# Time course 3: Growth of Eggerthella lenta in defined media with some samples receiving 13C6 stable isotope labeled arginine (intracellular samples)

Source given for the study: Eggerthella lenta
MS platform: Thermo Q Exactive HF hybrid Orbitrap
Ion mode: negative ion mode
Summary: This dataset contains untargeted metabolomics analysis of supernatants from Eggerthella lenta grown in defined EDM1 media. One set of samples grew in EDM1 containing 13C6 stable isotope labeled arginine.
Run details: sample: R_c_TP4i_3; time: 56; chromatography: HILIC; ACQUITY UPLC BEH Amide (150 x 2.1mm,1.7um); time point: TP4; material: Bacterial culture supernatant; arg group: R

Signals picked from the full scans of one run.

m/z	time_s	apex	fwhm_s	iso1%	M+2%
212.0206	488	1.2e4	16	-	-
213.8799	489	1.4e5	20	-	-
255.8224	489	2.4e4	12	-	-
325.8625	489	2.3e4	18	-	-
196.8773	489	1.2e4	20	-	-
96.9697	490	1.2e5	24	-	-
273.8913	490	6.6e4	26	-	-
111.0200	490	1.3e5	49	-	-
171.9470	490	3.6e4	45	-	-
102.0197	491	1.4e5	28	-	-
216.8538	491	4.6e4	36	-	-
270.9429	491	2.6e4	6	-	-
84.9387	491	1.8e4	6	-	-
422.0119	491	1.8e4	4	-	-
98.9536	491	1.8e4	6	-	-
189.8890	491	1.6e4	8	-	-
156.9760	491	1.6e4	3	-	-
246.9274	491	1.3e4	8	-	-
155.9759	492	1.6e5	3	-	-
304.9847	492	1.3e5	3	9	-
254.0259	492	1.3e5	7	-	-
173.9864	492	1.2e5	3	-	-
114.9341	492	1.1e5	58	-	-
185.9474	492	1.0e5	6	-	-
105.0194	492	9.6e4	5	-	-
68.9958	492	8.9e4	37	-	-
257.9689	492	8.6e4	6	19	-
291.0295	492	7.9e4	3	-	-
405.0215	492	7.8e4	6	-	-
327.0053	492	7.6e4	4	-	-
72.0091	492	7.6e4	4	-	-
409.0794	492	7.3e4	3	-	-
240.0208	492	7.3e4	2	-	-
395.0663	492	6.7e4	4	-	-
201.9733	492	6.4e4	4	-	-
256.9848	492	6.0e4	3	-	-
378.0376	492	5.9e4	3	-	-
175.0725	492	5.8e4	5	-	-
173.0931	492	5.8e4	3	-	-
147.0299	492	5.7e4	4	-	-
142.9438	492	5.6e4	4	-	-
189.9403	492	5.5e4	6	-	-
410.0869	492	5.2e4	3	-	-
262.9734	492	4.8e4	7	-	-
478.0744	492	4.7e4	3	-	-
119.0350	492	4.6e4	13	-	-
119.0479	492	4.5e4	4	-	-
325.9979	492	4.2e4	3	-	-
362.8757	492	4.0e4	5	-	-
272.9949	492	4.0e4	3	-	-
207.9470	492	3.9e4	7	-	-
149.0454	492	3.8e4	4	-	-
100.9361	492	3.8e4	6	-	-
190.8886	492	3.7e4	8	-	-
341.0300	492	3.4e4	4	-	-
329.0031	492	3.4e4	3	-	-
291.9363	492	3.2e4	3	-	-
431.0610	492	3.1e4	4	-	-
178.0067	492	3.1e4	7	-	-
198.9792	492	3.0e4	4	-	-
216.0280	492	2.8e4	3	-	-
358.0084	492	2.7e4	6	-	-
292.0167	492	2.6e4	4	-	-
335.0392	492	2.6e4	3	-	-
325.9565	492	2.5e4	4	-	-
288.9368	492	2.4e4	3	-	-
267.9530	492	2.4e4	5	-	-
85.9466	492	2.4e4	5	-	-
202.0126	492	2.3e4	6	-	-
293.1763	492	2.3e4	12	-	-
288.0253	492	2.2e4	3	-	-
132.0666	492	2.2e4	3	-	-
412.0877	492	2.1e4	3	-	-
161.0457	492	2.1e4	25	-	-
204.9322	492	2.0e4	6	-	-
359.0161	492	1.9e4	5	-	-
332.0323	492	1.9e4	3	-	-
480.0754	492	1.8e4	4	-	-
178.0178	492	1.6e4	3	-	-
473.0097	492	1.4e4	6	-	-
64.7454	492	1.4e4	3	-	-
101.0244	492	1.3e4	10	-	-
64.7734	492	1.3e4	3	-	-
113.9413	492	1.3e4	3	-	-
63.9926	492	1.3e4	12	-	-
128.9285	492	1.2e4	7	-	-
215.9496	492	1.1e4	4	-	-
130.0509	492	1.5e5	6	-	-
186.9339	492	1.3e5	6	23	-
138.9706	492	1.1e5	3	-	-
176.0096	492	1.1e5	7	-	-
238.0100	492	8.1e4	5	-	-
157.9312	492	8.0e4	4	-	-
203.9368	492	7.0e4	5	-	-
118.9269	492	6.5e4	39	-	-
143.9521	492	5.4e4	4	-	-
390.8705	492	3.8e4	7	32	-
326.9668	492	3.4e4	7	-	-
275.0655	492	3.3e4	4	-	-
305.9975	492	2.8e4	5	-	-
296.9614	492	2.8e4	5	-	-
221.9029	492	2.6e4	7	-	-
184.8898	492	2.5e4	5	-	-
158.9391	492	2.2e4	6	-	-
271.0162	492	2.0e4	4	-	-
285.9375	492	2.0e4	3	-	-
243.9238	492	1.8e4	6	-	-
212.0179	492	1.8e4	48	-	-
212.9894	492	1.7e4	9	-	-
165.0192	492	1.7e4	3	-	-
165.0226	492	1.6e4	19	-	-
219.9762	492	1.4e4	6	-	-
223.9001	492	1.4e4	5	-	-
243.9973	492	1.3e4	7	-	-
194.8982	492	1.3e4	22	-	-
258.0809	492	1.2e4	13	-	-
356.0249	492	1.2e4	3	-	-
299.9192	493	8.9e4	36	13	-
100.9155	493	4.3e4	18	-	-
249.9422	493	4.3e4	6	-	-
354.0242	493	1.8e4	4	-	-
156.9836	493	1.8e4	3	-	-
98.9545	493	1.7e4	5	-	-
234.9658	493	1.5e4	6	-	-
394.9930	493	1.4e4	4	-	-
192.8904	493	1.4e4	9	-	-
322.0134	494	4.3e4	7	-	-
247.9903	494	1.7e4	6	-	-
212.1337	494	1.6e4	26	-	-
209.9442	494	1.2e4	7	-	-
118.0293	495	3.4e4	5	-	-
285.9634	495	3.2e4	8	-	-
263.9815	495	3.2e4	9	-	-
312.9561	495	2.0e4	8	-	-
238.8702	495	1.9e4	31	-	-
353.9509	495	1.8e4	6	-	-
265.9817	495	1.8e4	9	-	-
143.9156	495	1.7e4	32	-	-
182.0570	495	1.3e4	3	-	-
363.9063	495	1.2e4	7	-	-
273.8912	495	7.1e4	21	-	-
316.9094	495	3.5e4	22	-	-
331.9690	495	2.9e4	6	-	-
146.9688	495	1.9e4	7	-	-
116.9335	495	1.2e4	6	-	-
85.0044	496	1.3e4	27	-	-
159.0775	497	5.0e4	3	-	-
146.9998	497	2.5e4	17	-	-
294.8311	497	2.5e4	20	-	-
240.8710	497	2.1e4	21	-	-
189.9212	497	1.3e4	18	-	-
115.8984	498	4.1e4	8	-	-
349.8678	498	1.8e4	17	-	-
101.9809	498	1.6e4	10	-	-
121.9440	499	2.6e4	16	-	-
130.0509	500	1.2e5	5	-	-
177.9032	500	9.9e4	22	-	-
173.0932	500	9.3e4	4	-	-
136.8917	500	7.9e4	21	-	-
119.9470	500	7.2e4	20	-	-
180.9731	500	4.1e4	18	-	-
219.9553	500	2.5e4	3	-	-
148.9702	500	2.4e4	22	-	-
115.9158	500	2.1e4	19	-	-
367.9068	500	2.0e4	19	-	-
144.9566	500	1.9e4	14	-	-
241.0809	500	1.9e4	2	-	-
147.9630	500	1.5e4	15	-	-
189.9317	500	1.3e4	20	-	-
343.8938	500	1.3e4	12	-	-
252.9037	500	1.1e4	18	-	-
316.8747	500	1.1e4	14	-	-
121.9046	500	1.1e4	17	-	-
115.9245	500	4.3e4	9	-	-
91.0059	500	4.1e4	6	-	-
245.1145	500	2.0e4	3	-	-
137.8918	501	1.2e4	14	-	-
212.9110	502	1.2e4	20	-	-
387.1147	503	3.4e4	5	-	-
260.9162	503	2.4e4	16	-	-
404.1051	503	2.1e4	4	-	-
98.9069	503	1.4e4	19	-	-
209.9191	503	1.3e4	17	-	-
396.8919	503	1.1e4	12	-	-
130.0510	503	1.3e5	4	-	-
335.8913	503	3.7e4	17	-	-
394.8910	503	3.5e4	14	-	-
159.8869	503	1.8e4	14	-	-
312.8365	503	1.5e4	17	-	-
104.9539	503	1.4e4	18	-	-
136.9098	503	1.3e4	16	-	-
164.9570	504	5.6e4	20	-	-
214.8799	504	4.4e4	19	-	-
189.8580	504	2.3e4	14	-	-
168.8363	504	1.7e4	13	-	-
317.8304	504	1.7e4	15	-	-
219.8455	504	1.7e4	18	-	-
325.8623	504	1.7e4	17	-	-
197.8900	504	1.6e4	17	-	-
191.9323	504	1.4e4	14	-	-
